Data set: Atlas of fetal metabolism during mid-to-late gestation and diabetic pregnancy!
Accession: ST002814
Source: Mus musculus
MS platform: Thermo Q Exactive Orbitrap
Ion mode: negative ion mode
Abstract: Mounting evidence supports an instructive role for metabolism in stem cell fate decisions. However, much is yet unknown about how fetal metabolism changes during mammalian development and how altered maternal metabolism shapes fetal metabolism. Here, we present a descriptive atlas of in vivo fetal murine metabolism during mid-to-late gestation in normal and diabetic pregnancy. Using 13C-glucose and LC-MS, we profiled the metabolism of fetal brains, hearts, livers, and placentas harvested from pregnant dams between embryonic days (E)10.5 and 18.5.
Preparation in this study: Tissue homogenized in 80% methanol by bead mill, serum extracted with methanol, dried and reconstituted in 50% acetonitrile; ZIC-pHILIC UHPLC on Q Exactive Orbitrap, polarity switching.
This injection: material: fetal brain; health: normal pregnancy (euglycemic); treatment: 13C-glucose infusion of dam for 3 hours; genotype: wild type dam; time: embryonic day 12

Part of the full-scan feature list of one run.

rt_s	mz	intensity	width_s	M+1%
570	97.4910	4.0e4	12	-
570	353.9350	3.9e4	19	-
570	207.0920	3.6e4	38	-
570	106.9793	3.5e4	19	-
570	149.9853	3.4e4	19	-
570	226.0018	3.3e4	38	-
570	104.0339	3.0e4	22	-
570	374.0026	2.6e4	19	-
570	701.9403	2.5e4	22	-
570	648.9165	2.0e4	32	-
573	372.0345	2.0e5	16	-
573	625.9333	1.8e5	25	31
573	362.0500	1.7e5	19	-
573	276.9801	1.6e5	16	24
573	264.9803	1.4e5	22	55
573	265.9834	1.4e5	19	35
573	241.0111	1.3e5	19	-
573	284.9775	1.2e5	19	40
573	373.0379	1.2e5	16	-
573	545.9666	1.1e5	19	37
573	158.9237	9.3e4	19	-
573	135.0242	7.6e4	22	-
573	505.6921	6.4e4	16	-
573	135.0437	6.3e4	19	-
573	134.9599	6.3e4	22	-
573	506.2913	6.2e4	19	-
573	536.0679	5.6e4	16	-
573	723.9110	5.1e4	28	-
573	392.9022	4.8e4	19	-
573	369.9561	4.8e4	25	-
573	178.9021	4.4e4	64	-
573	500.9708	4.3e4	22	-
573	206.9366	4.0e4	16	-
573	430.0340	3.9e4	19	-
573	346.0549	3.8e4	25	-
573	312.4630	3.0e4	28	-
573	260.8591	2.9e4	19	-
573	158.9187	2.7e4	13	-
573	830.4454	2.6e4	19	79
573	182.9466	2.6e4	19	-
573	584.9364	2.4e4	16	-
573	717.0740	2.2e4	19	-
573	125.0053	2.1e4	12	-
576	90.9699	2.3e5	38	-
576	134.0458	2.2e5	28	-
576	532.9733	2.0e5	19	38
576	132.0288	1.9e5	19	-
576	543.9332	1.4e5	22	-
576	565.9591	1.2e5	22	29
576	570.9618	1.1e5	19	32
576	408.0107	1.0e5	19	31
576	528.4578	9.5e4	16	-
576	549.9362	9.2e4	28	35
576	506.0167	8.6e4	22	-
576	429.0308	8.3e4	19	-
576	519.4788	7.9e4	19	-
576	431.0382	7.0e4	19	-
576	535.9463	6.3e4	16	42
576	374.0411	6.3e4	16	-
576	583.9641	6.0e4	25	-
576	576.9477	5.9e4	25	74
576	407.0080	5.9e4	19	-
576	529.4577	5.6e4	16	39
576	456.0202	5.3e4	13	-
576	524.9599	4.9e4	19	-
576	134.0356	4.7e4	19	-
576	781.4563	4.5e4	16	99
576	770.4693	4.4e4	16	79
576	126.4976	3.8e4	19	-
576	272.4801	3.7e4	16	-
576	271.4635	3.4e4	16	-
576	561.9440	3.1e4	19	-
576	519.9807	2.4e4	16	-
576	465.4745	2.3e4	16	-
576	200.0022	1.9e4	258	-
576	567.4639	1.8e4	13	-
576	381.2020	1.8e4	75	-
576	447.9333	1.7e4	19	-
579	176.0382	2.0e5	19	-
579	177.0416	1.3e5	19	-
579	254.9905	1.0e5	19	-
579	318.9997	9.2e4	13	-
579	178.0450	6.6e4	16	-
579	308.9776	4.9e4	16	-
579	135.0327	4.7e4	38	-
579	295.0233	4.2e4	19	-
579	467.0430	4.2e4	16	-
579	641.9105	3.2e4	25	-
579	766.0160	3.0e4	13	-
579	645.9219	2.9e4	28	-
579	587.9367	2.8e4	22	-
579	317.0982	2.3e4	13	-
579	323.0279	2.1e4	16	-
579	748.0534	2.0e4	13	-
582	742.0670	1.0e5	16	31
582	313.0341	9.4e4	41	-
582	282.0282	9.1e4	22	-
582	135.0694	8.0e4	38	-
582	182.9550	7.9e4	38	-
582	373.0993	5.9e4	16	-
